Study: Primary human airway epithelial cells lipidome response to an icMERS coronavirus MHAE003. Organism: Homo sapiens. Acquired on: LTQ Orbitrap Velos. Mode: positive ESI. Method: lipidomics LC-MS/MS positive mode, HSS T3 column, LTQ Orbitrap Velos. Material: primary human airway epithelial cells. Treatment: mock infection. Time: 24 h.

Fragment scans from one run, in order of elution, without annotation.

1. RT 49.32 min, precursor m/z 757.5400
97.1016 [1]
98.9839 [2]
121.1005 [1]
124.9998 [8]
138.1274 [6]
139.1310 [2]
140.1434 [5]
155.0108 [5]
184.0734 [100]
185.0770 [27]
186.0777 [17]
187.0809 [3]
302.8577 [1]
339.2878 [3]
355.3739 [4]
449.0961 [1]
460.4112 [3]
461.4145 [6]
462.4153 [1]
487.4291 [2]
598.5320 [3]
676.5640 [1]

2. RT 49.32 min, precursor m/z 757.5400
184.1100 [43]
185.0982 [19]
186.1441 [9]
265.2913 [8]
339.4158 [95]
419.3946 [13]
487.6804 [7]
584.7123 [6]
597.8417 [5]
598.8877 [24]
599.6796 [9]
603.7943 [6]
616.7112 [11]
617.7069 [7]
643.6838 [6]
644.7107 [19]
645.7573 [9]
681.7419 [7]
683.7455 [10]
698.7079 [6]
699.7217 [8]
739.7053 [100]

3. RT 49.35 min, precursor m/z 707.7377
124.9999 [1]
149.0207 [1]
159.1886 [1]
184.0734 [100]
185.0766 [10]
186.0781 [11]
187.0815 [3]
218.2184 [1]
354.3737 [7]
355.3764 [9]
467.8412 [1]
484.4815 [1]
612.4993 [1]
652.4167 [2]
685.2693 [1]

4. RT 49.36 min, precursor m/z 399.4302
95.0857 [4]
105.0338 [6]
109.0648 [6]
111.0445 [5]
117.8393 [4]
155.1210 [4]
184.1272 [4]
199.0725 [13]
199.9196 [4]
199.9417 [5]
252.9127 [5]
296.3292 [7]
354.3725 [9]
355.3829 [6]
369.3913 [7]
370.4048 [34]
371.4073 [100]
380.3880 [11]
381.3187 [7]
381.3915 [37]

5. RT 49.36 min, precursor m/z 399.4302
129.1223 [4]
135.1621 [2]
145.1533 [2]
199.1956 [13]
203.0209 [5]
273.3396 [11]
277.3391 [2]
299.3098 [100]
300.2796 [7]
315.3755 [2]
326.7705 [3]
328.8261 [4]
342.3777 [4]
343.3948 [10]
358.3463 [3]
372.3967 [5]
382.4045 [9]
383.1435 [4]

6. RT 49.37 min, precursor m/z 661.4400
399.1727 [3]
493.2515 [8]
549.3140 [49]
605.3770 [100]
661.4395 [81]

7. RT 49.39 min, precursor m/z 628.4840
147.0398 [9]
173.0110 [8]
187.2319 [13]
271.2284 [19]
415.2030 [16]
442.6865 [7]
456.7026 [7]
465.8515 [7]
469.7419 [7]
484.7469 [10]
526.8252 [10]
529.6645 [7]
541.6053 [48]
554.8371 [10]
568.7882 [12]
570.8141 [8]
571.6873 [10]
572.7300 [27]
582.7443 [13]
609.9138 [20]
610.8079 [100]
611.6953 [31]

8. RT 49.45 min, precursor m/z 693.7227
124.9997 [2]
146.9818 [6]
184.0735 [100]
185.0771 [18]
186.0779 [2]
340.3578 [16]
354.3730 [67]
547.4709 [2]
569.4517 [2]

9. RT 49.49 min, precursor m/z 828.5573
184.1651 [31]
185.0167 [8]
468.5682 [5]
476.5542 [14]
559.7874 [14]
574.4753 [15]
612.7914 [4]
643.7908 [10]
669.5228 [4]
687.7870 [7]
709.6644 [10]
715.5867 [6]
754.7983 [5]
768.0841 [7]
768.8069 [22]
769.6505 [9]
770.8990 [17]
793.0471 [6]
794.8065 [13]
810.0529 [7]
810.7992 [100]
811.6970 [12]

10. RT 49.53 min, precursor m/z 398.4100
97.1011 [2]
354.3745 [8]
368.3913 [2]
370.4048 [100]
380.3892 [41]

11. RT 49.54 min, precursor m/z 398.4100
110.1200 [3]
135.1677 [5]
199.1896 [3]
204.1778 [3]
207.2260 [3]
214.2637 [3]
267.2482 [3]
280.2980 [8]
299.2907 [16]
310.3010 [7]
342.3916 [9]
352.6942 [8]
366.4391 [11]
371.4482 [100]
372.0542 [7]
372.8404 [7]
389.9199 [9]

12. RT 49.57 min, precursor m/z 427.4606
129.0425 [6]
163.1640 [4]
185.1266 [49]
203.1958 [15]
217.1603 [7]
231.2773 [3]
269.2594 [51]
273.3387 [3]
287.3305 [7]
287.9529 [2]
297.2720 [20]
298.3281 [2]
301.3217 [4]
315.3019 [100]
329.4101 [2]
357.3873 [4]
366.6617 [2]
370.7135 [2]
382.4702 [4]
396.7809 [2]
409.4885 [63]
410.4588 [36]

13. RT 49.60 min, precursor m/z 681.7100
184.2180 [10]
185.1162 [9]
301.3145 [10]
307.3616 [23]
343.3516 [48]
368.4489 [9]
569.6084 [15]
597.7214 [15]
603.3932 [15]
605.9937 [10]
607.7694 [10]
621.8448 [31]
623.5972 [26]
624.9012 [19]
625.6021 [95]
635.7664 [11]
636.6774 [16]
645.8525 [18]
649.7708 [62]
663.2058 [14]
663.8306 [100]
664.7138 [40]

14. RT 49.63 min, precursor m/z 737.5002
184.0891 [57]
206.1052 [10]
312.3689 [17]
364.3690 [26]
375.3822 [39]
378.3951 [12]
449.5162 [9]
555.6553 [24]
597.6263 [49]
637.6766 [14]
639.7955 [8]
653.7278 [30]
661.4810 [25]
662.3990 [11]
678.8301 [21]
679.7341 [100]
680.7705 [20]
681.7578 [10]
693.7532 [15]
719.9282 [30]
720.7860 [63]
721.8362 [13]

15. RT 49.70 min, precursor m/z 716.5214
184.0838 [100]
353.3205 [2]
364.3300 [1]
503.5844 [1]
532.6520 [2]
533.6587 [1]
554.7001 [1]
574.9451 [2]
575.6669 [10]
601.7643 [1]
628.7423 [3]
629.8013 [2]
653.7209 [1]
655.7744 [2]
656.6238 [11]
657.6581 [5]
658.6014 [3]
659.6113 [1]
671.7776 [1]
697.8885 [3]
698.7955 [5]
699.7505 [4]

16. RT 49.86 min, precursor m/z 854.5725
184.1604 [9]
476.1121 [9]
540.8093 [8]
575.7373 [8]
577.8239 [7]
599.9548 [10]
608.7646 [8]
628.8883 [6]
647.1050 [6]
669.8793 [25]
715.4478 [16]
741.9243 [10]
749.8037 [8]
766.6606 [7]
773.9020 [7]
775.2059 [7]
780.4030 [6]
795.9592 [10]
796.8467 [15]
818.7853 [13]
836.8790 [100]
837.9253 [51]

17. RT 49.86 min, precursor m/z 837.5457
106.9168 [4]
124.1116 [4]
145.9554 [3]
184.0733 [100]
185.0771 [11]
193.0758 [4]
227.2003 [20]
228.2038 [8]
256.2373 [3]
320.2528 [4]
383.7565 [4]
547.4748 [6]
569.4506 [9]
577.0694 [4]
635.5000 [3]
675.3718 [5]
693.4422 [8]
766.5675 [3]
776.0062 [4]
793.2656 [4]

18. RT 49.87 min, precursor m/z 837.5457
184.1205 [17]
227.2442 [23]
463.7355 [10]
475.4687 [9]
481.4859 [18]
499.5392 [10]
577.7344 [19]
581.6199 [15]
628.8131 [30]
651.8165 [10]
652.7487 [100]
696.8442 [19]
706.7716 [20]
707.6558 [10]
723.7798 [13]
725.8840 [12]
752.7351 [94]
778.8364 [31]
779.7235 [19]
801.9292 [13]
819.8506 [88]
820.8954 [22]

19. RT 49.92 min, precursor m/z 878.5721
184.1952 [32]
223.1527 [43]
365.3787 [26]
439.3793 [25]
523.0939 [38]
548.8532 [34]
549.6996 [45]
551.2957 [39]
609.6329 [45]
618.7488 [34]
694.1503 [52]
767.0502 [47]
769.7163 [33]
773.9811 [31]
780.7213 [30]
791.8722 [34]
797.9695 [44]
834.8348 [34]
844.0809 [28]
859.8834 [39]
861.0476 [94]
861.9966 [100]

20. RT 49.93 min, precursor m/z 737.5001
185.2198 [22]
195.0338 [21]
210.2684 [13]
337.0020 [14]
477.7229 [17]
483.5520 [12]
551.7618 [13]
595.6954 [12]
596.7527 [46]
623.8037 [15]
624.6487 [31]
625.6960 [12]
647.8232 [13]
661.5715 [12]
677.8298 [27]
678.8248 [25]
679.7944 [100]
692.9045 [15]
701.9210 [12]
718.8774 [44]
719.8864 [82]
720.7504 [36]

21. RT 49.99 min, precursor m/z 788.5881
184.0999 [23]
186.1354 [1]
492.1211 [1]
556.7401 [1]
601.6725 [14]
602.6908 [17]
603.6980 [100]
604.6454 [1]
647.8154 [2]
699.9022 [1]
728.8940 [2]
730.7184 [81]
731.5007 [4]
732.5822 [1]
753.0433 [2]
756.7726 [2]
769.8574 [1]
770.8807 [4]
771.8042 [4]

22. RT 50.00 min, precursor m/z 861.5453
149.1644 [4]
184.0733 [100]
266.7907 [4]
279.9251 [4]
283.0192 [79]
284.0215 [26]
285.0244 [18]
354.6755 [4]
422.5104 [4]
465.6759 [4]
563.6486 [4]
568.8613 [4]
578.5200 [5]
579.5240 [22]
672.6962 [4]
681.3792 [4]
792.9787 [3]
859.7598 [4]

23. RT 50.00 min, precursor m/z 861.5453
283.1298 [13]
284.1281 [4]
285.1223 [4]
537.7980 [2]
555.4934 [3]
577.7186 [1]
578.7906 [1]
579.6973 [5]
599.8765 [1]
600.7372 [1]
601.6967 [22]
605.3818 [2]
645.7980 [1]
661.7573 [3]
676.9452 [1]
730.7473 [100]
731.5018 [3]
732.5275 [2]
748.8314 [1]
805.6940 [2]
829.7728 [2]
843.4858 [6]

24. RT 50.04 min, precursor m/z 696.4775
584.5112 [2]
585.4921 [2]
639.7335 [2]
640.5881 [11]
641.5848 [23]
649.6453 [2]
679.8706 [10]
680.6315 [100]
681.3157 [5]

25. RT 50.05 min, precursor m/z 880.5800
475.8918 [24]
549.6995 [13]
575.7773 [25]
601.7597 [12]
614.6003 [12]
642.2800 [13]
679.6447 [15]
725.8926 [15]
730.8253 [21]
741.0162 [14]
764.3794 [15]
767.9657 [12]
768.9045 [56]
782.8579 [17]
820.9348 [34]
822.7688 [28]
827.8202 [20]
860.9534 [13]
862.4049 [45]
863.1202 [100]
864.0078 [56]
871.9784 [43]

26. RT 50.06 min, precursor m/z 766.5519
184.1161 [66]
185.0873 [16]
377.4311 [24]
390.4230 [6]
403.4325 [7]
500.5139 [8]
526.6534 [4]
572.9089 [5]
623.7097 [6]
624.7339 [5]
625.7364 [62]
629.9261 [4]
630.8712 [4]
678.8693 [6]
679.6206 [100]
692.0618 [4]
706.7521 [7]
707.7354 [6]
708.8047 [5]
747.8218 [7]
748.7515 [38]
749.7543 [39]

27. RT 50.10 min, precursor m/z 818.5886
184.2117 [20]
479.2932 [6]
552.4130 [8]
601.7648 [12]
610.0259 [6]
633.8621 [48]
677.6825 [11]
679.6746 [6]
688.6071 [11]
702.8097 [9]
705.7828 [7]
706.8793 [10]
737.9764 [8]
743.9404 [6]
755.8810 [8]
758.9417 [12]
759.7064 [11]
760.6169 [7]
782.9021 [18]
783.8756 [6]
800.8967 [100]
801.9159 [17]

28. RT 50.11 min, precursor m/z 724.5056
184.0733 [2]
281.2487 [3]
439.2024 [4]
440.2068 [6]
494.2533 [3]
495.2650 [11]
496.2691 [16]
511.2603 [28]
512.2638 [53]
542.4930 [3]
550.3133 [3]
551.3265 [3]
552.3318 [14]
567.3232 [34]
568.3268 [100]
606.3736 [6]
608.3984 [4]
623.3856 [15]
624.3893 [62]
634.4052 [3]
662.4452 [6]
680.4526 [13]

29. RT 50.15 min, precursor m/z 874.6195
195.1503 [42]
196.2420 [100]
326.1677 [2]
522.8951 [6]
533.6650 [3]
540.7328 [5]
589.6249 [3]
608.7791 [4]
614.7247 [14]
687.8049 [3]
689.0228 [3]
689.9355 [39]
730.8020 [4]
761.8104 [4]
763.1156 [4]
814.9601 [4]
815.9683 [4]
816.9945 [3]
840.9469 [7]
844.0972 [2]
856.7163 [27]
857.6139 [7]

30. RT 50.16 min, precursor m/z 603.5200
174.1758 [1]
206.2443 [2]
290.2902 [1]
313.3839 [67]
314.3548 [100]
315.3567 [49]
316.2960 [2]
341.4189 [9]
342.4034 [14]
343.4249 [7]
346.3529 [3]
369.4199 [1]
491.5826 [1]
529.7236 [2]
545.5239 [1]
547.5681 [4]
567.7525 [2]
584.6766 [1]
585.7078 [11]
586.6646 [20]

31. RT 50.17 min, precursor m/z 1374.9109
490.4402 [19]
547.7963 [47]
567.5421 [38]
605.7037 [25]
688.7365 [100]
691.2029 [13]
705.7416 [36]
731.9530 [34]
786.7947 [18]
1121.8295 [31]
1136.4921 [26]
1140.4901 [20]
1202.2778 [22]
1205.2456 [23]
1213.0746 [31]
1243.3367 [79]
1263.6698 [25]
1275.7460 [71]
1331.4929 [23]
1344.3314 [38]
1357.9391 [46]
1359.5724 [26]

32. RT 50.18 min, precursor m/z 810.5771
184.1210 [17]
184.9474 [3]
306.3461 [7]
505.6742 [16]
575.9205 [3]
601.8910 [3]
623.7886 [7]
625.7705 [100]
649.8121 [3]
650.8582 [8]
651.7942 [21]
652.7549 [19]
668.8677 [7]
669.8979 [32]
680.0027 [3]
695.7820 [9]
751.8124 [11]
752.8680 [5]
764.7504 [3]
778.9923 [3]
792.8239 [29]
793.8684 [9]

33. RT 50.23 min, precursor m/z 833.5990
233.2372 [11]
355.2957 [10]
453.3913 [5]
495.5687 [42]
504.1375 [4]
567.6887 [5]
577.7250 [10]
578.8765 [11]
601.8601 [15]
603.9537 [4]
633.7759 [7]
648.9672 [4]
655.5471 [4]
674.5674 [4]
675.6740 [5]
730.7528 [19]
745.8188 [4]
777.6069 [8]
787.8829 [8]
788.9158 [4]
815.8379 [100]
816.9768 [8]

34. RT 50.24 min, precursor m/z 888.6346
195.1095 [100]
195.9977 [7]
357.3075 [8]
529.5872 [7]
578.7100 [8]
604.7595 [9]
610.8596 [7]
628.8719 [16]
629.9091 [12]
675.8214 [13]
704.9806 [21]
731.8799 [11]
758.8138 [15]
772.0614 [8]
812.6427 [7]
813.8356 [22]
829.9994 [16]
831.6230 [52]
857.8553 [77]
870.8293 [9]
871.8932 [96]
873.0023 [11]

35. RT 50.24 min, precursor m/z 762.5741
184.0857 [100]
184.9489 [13]
186.1167 [5]
281.1989 [3]
523.5831 [4]
575.7705 [7]
576.7369 [8]
577.6870 [48]
578.6199 [4]
603.8610 [3]
606.9844 [6]
620.7096 [3]
621.7328 [17]
657.7141 [4]
675.6823 [7]
702.8845 [6]
703.6946 [3]
704.7556 [37]
742.5714 [3]
743.7875 [3]
744.8292 [24]
745.7491 [6]

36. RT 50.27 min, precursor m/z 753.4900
92.9945 [1]
106.1103 [1]
146.9819 [100]
147.9849 [3]
159.9833 [1]
184.0731 [9]
221.7953 [1]
255.2691 [2]
263.1443 [1]
311.2548 [2]
321.6608 [1]
439.2199 [5]
440.2238 [2]
547.4725 [14]
548.4756 [22]
569.4543 [26]
570.4578 [43]
693.4492 [5]
694.4495 [7]
717.3015 [1]

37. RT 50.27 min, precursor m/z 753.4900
548.6977 [1]
569.6719 [16]
570.6708 [19]
693.6932 [100]
694.6832 [97]
695.6661 [4]
706.7307 [1]
735.7958 [1]

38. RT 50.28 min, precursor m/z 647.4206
479.2356 [5]
535.2976 [52]
591.3605 [100]
647.4230 [88]

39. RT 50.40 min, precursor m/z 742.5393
184.1909 [100]
351.4047 [1]
364.4508 [1]
529.7692 [1]
559.6854 [1]
601.7377 [3]
648.7015 [2]
649.6217 [8]
679.8245 [1]
682.8090 [7]
683.6617 [14]
684.6204 [1]
696.7202 [5]
697.6740 [27]
698.8242 [1]
723.8452 [1]
724.8170 [5]
725.7073 [3]

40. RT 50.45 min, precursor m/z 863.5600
327.6870 [4]
520.8210 [14]
521.7655 [33]
522.6652 [2]
539.7399 [6]
577.8030 [8]
581.6293 [4]
603.8374 [17]
638.8573 [2]
701.9587 [3]
730.9220 [4]
731.8998 [17]
732.8284 [53]
741.0901 [2]
751.8918 [3]
765.7870 [2]
803.8632 [4]
804.7511 [5]
805.7692 [4]
832.0818 [7]
845.8827 [100]
846.9551 [3]

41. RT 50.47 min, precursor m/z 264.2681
58.0303 [33]
83.0869 [17]
108.1447 [48]
125.9490 [15]
132.1006 [87]
133.1001 [100]
152.1864 [42]
166.8869 [9]
182.0201 [41]
193.2440 [14]
194.0393 [17]
204.2432 [79]
222.1431 [64]
230.1942 [11]
247.2226 [54]

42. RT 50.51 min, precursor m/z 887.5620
112.0389 [5]
113.0727 [5]
118.8549 [4]
153.1833 [5]
165.1560 [5]
167.9330 [6]
172.8287 [5]
184.0736 [100]
221.1235 [6]
234.1364 [6]
266.7407 [7]
283.0194 [24]
345.2776 [7]
346.9372 [5]
375.8552 [5]
426.7394 [5]
537.0013 [5]
627.5334 [51]
670.9355 [5]
684.8577 [5]

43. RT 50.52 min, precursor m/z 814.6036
184.1568 [81]
475.3818 [2]
547.4263 [2]
627.8193 [10]
628.7576 [17]
629.8447 [100]
630.5419 [5]
631.6406 [4]
642.7302 [3]
673.8651 [4]
702.7141 [5]
754.9868 [4]
755.8743 [5]
756.8267 [15]
768.8604 [2]
778.9114 [3]
782.7739 [5]
796.9340 [29]
797.9429 [3]
799.9845 [3]
805.7289 [3]
806.4647 [3]

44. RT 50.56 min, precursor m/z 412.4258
111.1305 [4]
127.0109 [4]
243.2631 [4]
272.2393 [7]
276.2874 [4]
306.7259 [5]
322.8442 [4]
325.8843 [4]
353.7576 [7]
354.7563 [7]
383.6579 [50]
395.6992 [100]

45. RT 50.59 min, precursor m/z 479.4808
109.1220 [25]
111.1244 [23]
123.1645 [31]
127.1322 [7]
137.1119 [22]
139.1748 [16]
151.1792 [64]
153.1481 [15]
165.2161 [25]
167.2074 [5]
177.1846 [5]
179.2043 [17]
193.2258 [34]
207.2461 [12]
221.2458 [9]
233.2949 [12]
291.3627 [6]
323.3847 [5]
420.7318 [9]
423.4615 [100]
443.5252 [45]
462.5008 [12]

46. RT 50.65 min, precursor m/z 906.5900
310.1155 [17]
341.2781 [15]
429.2379 [20]
583.8301 [14]
585.9199 [13]
601.7743 [90]
604.7065 [19]
666.8629 [13]
688.8229 [15]
720.8104 [29]
755.8389 [14]
764.7937 [29]
785.8201 [13]
794.8309 [25]
830.8584 [41]
846.5641 [37]
848.7438 [26]
871.2072 [20]
874.5906 [40]
888.1368 [26]
888.9883 [100]
889.9695 [46]

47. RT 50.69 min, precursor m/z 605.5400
136.1504 [15]
149.1545 [28]
151.1736 [19]
165.2060 [18]
323.3591 [42]
512.6938 [14]
529.7609 [14]
530.7233 [100]
531.7119 [36]
548.8058 [27]
549.5870 [75]
586.8040 [24]
587.8060 [49]

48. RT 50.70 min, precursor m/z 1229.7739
536.5184 [32]
540.7334 [45]
547.7464 [21]
577.2607 [27]
608.2870 [23]
626.9673 [31]
697.6540 [24]
718.9141 [28]
730.8168 [26]
746.0039 [25]
778.9347 [27]
862.9019 [22]
864.8425 [70]
1026.8738 [98]
1067.9108 [19]
1071.3307 [21]
1072.1490 [65]
1117.1849 [30]
1118.3431 [56]
1172.2961 [45]
1200.4731 [19]
1212.2198 [100]

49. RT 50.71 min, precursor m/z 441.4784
129.0468 [5]
149.0863 [3]
173.1406 [3]
201.2541 [2]
231.2923 [100]
232.1356 [6]
315.3152 [8]
326.7225 [6]
343.6609 [4]
352.8038 [2]
365.7480 [2]
366.6720 [4]
377.8727 [4]
383.4687 [9]
385.4166 [10]
395.6504 [6]
409.6863 [4]
410.8170 [2]
412.3387 [3]
413.6807 [5]

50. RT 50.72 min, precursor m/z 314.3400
56.9769 [4]
99.1347 [6]
168.1330 [13]
210.2690 [4]
222.2547 [5]
241.2893 [12]
254.2638 [22]
256.8253 [8]
257.7930 [18]
284.2867 [12]
286.2056 [10]
297.3547 [100]

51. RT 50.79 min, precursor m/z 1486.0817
730.7419 [91]
731.4073 [3]
744.7523 [12]
756.7675 [100]
757.8828 [2]
770.8007 [15]
815.9512 [2]
841.9706 [1]
913.8430 [4]
939.8585 [5]
1427.4825 [5]

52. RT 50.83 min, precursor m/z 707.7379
125.0000 [2]
184.0733 [100]
185.0770 [20]
186.0778 [8]
340.0054 [2]
354.3735 [11]

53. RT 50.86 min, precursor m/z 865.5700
541.8384 [15]
579.7423 [16]
581.6792 [11]
582.5464 [15]
599.8052 [13]
603.8136 [11]
605.0518 [12]
605.8260 [36]
629.8936 [14]
656.8840 [11]
726.0198 [21]
726.9724 [41]
748.9188 [12]
752.8677 [52]
753.9954 [36]
805.9268 [31]
807.7382 [21]
809.6119 [17]
819.9132 [14]
833.9171 [100]
847.8547 [95]
848.8525 [24]

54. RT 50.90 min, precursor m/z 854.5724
184.1449 [18]
557.7386 [9]
562.7527 [7]
575.8235 [32]
585.7313 [17]
588.6609 [11]
599.6846 [6]
669.8326 [8]
695.4824 [12]
734.6073 [5]
739.6387 [5]
742.3893 [11]
743.0236 [15]
755.0553 [15]
794.7987 [21]
795.9731 [7]
796.9707 [19]
805.8418 [8]
820.9456 [15]
836.8712 [100]
837.7819 [25]
846.2327 [13]

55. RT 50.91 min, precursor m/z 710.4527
120.9660 [11]
164.0079 [12]
179.0139 [6]
184.0733 [100]
185.0773 [22]
221.1525 [5]
266.2187 [5]
286.7921 [6]
294.8647 [5]
310.9288 [6]
443.6506 [6]
547.4727 [12]
569.4569 [13]
647.4245 [57]
694.9033 [6]

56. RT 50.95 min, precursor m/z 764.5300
184.1587 [6]
577.7981 [14]
578.7488 [21]
579.7336 [100]
580.3651 [6]
746.8649 [3]

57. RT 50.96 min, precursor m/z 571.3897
384.7206 [5]
408.8028 [2]
440.6611 [3]
454.6930 [7]
487.6593 [4]
495.8289 [3]
496.8212 [2]
511.5790 [3]
513.7385 [7]
514.7485 [10]
515.5833 [100]
516.4822 [7]
522.0309 [4]
526.6862 [3]
534.6652 [2]
535.8409 [3]
539.6967 [2]
543.4869 [3]
552.7698 [57]
553.7866 [65]
554.6688 [10]
563.2253 [5]

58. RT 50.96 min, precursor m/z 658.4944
319.1054 [4]
322.3790 [7]
365.4446 [16]
459.5388 [6]
546.6009 [13]
557.9514 [4]
571.6189 [8]
573.6697 [4]
582.6808 [6]
597.7755 [5]
598.7008 [5]
599.7443 [4]
600.7031 [13]
601.7275 [8]
602.6338 [11]
613.7911 [5]
622.7217 [4]
626.7473 [100]
627.8170 [64]
639.8348 [31]
640.7539 [59]
641.6457 [21]

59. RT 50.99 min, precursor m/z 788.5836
95.0856 [7]
97.1014 [3]
107.0854 [2]
109.1011 [4]
111.1164 [2]
121.1012 [3]
123.1169 [2]
125.0002 [1]
135.1167 [4]
149.1320 [2]
151.1477 [1]
155.0108 [1]
163.1483 [1]
184.0734 [100]
185.0769 [5]
186.0777 [2]
247.2406 [2]
265.2524 [13]
339.2894 [7]
352.2848 [5]
603.5343 [78]

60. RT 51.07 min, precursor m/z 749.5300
98.0001 [2]
184.0734 [100]
185.0771 [15]
186.0782 [3]
210.8109 [2]
382.0231 [3]
407.9450 [2]
449.3288 [2]
549.3088 [11]
577.5010 [3]
605.3770 [17]
645.6945 [2]
661.4396 [11]
665.6675 [2]
684.9363 [2]
727.1315 [3]
749.5334 [19]

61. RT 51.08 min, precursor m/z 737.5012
184.1679 [54]
185.1145 [5]
186.0702 [2]
551.7006 [7]
552.7450 [52]
596.7505 [7]
639.6764 [41]
647.6942 [7]
661.7889 [8]
674.8916 [3]
677.5287 [4]
678.8501 [4]
679.7009 [100]
680.6346 [2]
681.4829 [7]
691.8007 [12]
701.8323 [3]
702.8114 [2]
705.8326 [4]
718.9174 [8]
719.8257 [28]
721.0825 [8]

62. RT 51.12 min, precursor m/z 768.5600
184.2030 [100]
386.3713 [2]
408.4204 [4]
462.7111 [2]
488.6933 [9]
503.5850 [14]
528.5035 [5]
556.7996 [3]
561.8729 [3]
583.8359 [3]
585.6434 [4]
626.8173 [7]
627.8456 [41]
653.3627 [3]
680.7764 [7]
681.7098 [17]
709.6539 [13]
710.7896 [3]
723.5769 [3]
750.0179 [3]
750.8801 [36]
751.8234 [4]

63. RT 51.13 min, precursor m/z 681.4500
106.9999 [1]
107.9646 [2]
264.2697 [6]
265.2722 [5]
311.2956 [2]
370.1677 [2]
475.2625 [4]
494.2531 [9]
495.2566 [14]
496.2677 [4]
497.2733 [7]
549.3070 [8]
550.3171 [32]
551.3195 [73]
552.3297 [2]
553.3367 [5]
606.3802 [16]
607.3820 [100]
609.3871 [2]
663.4442 [42]
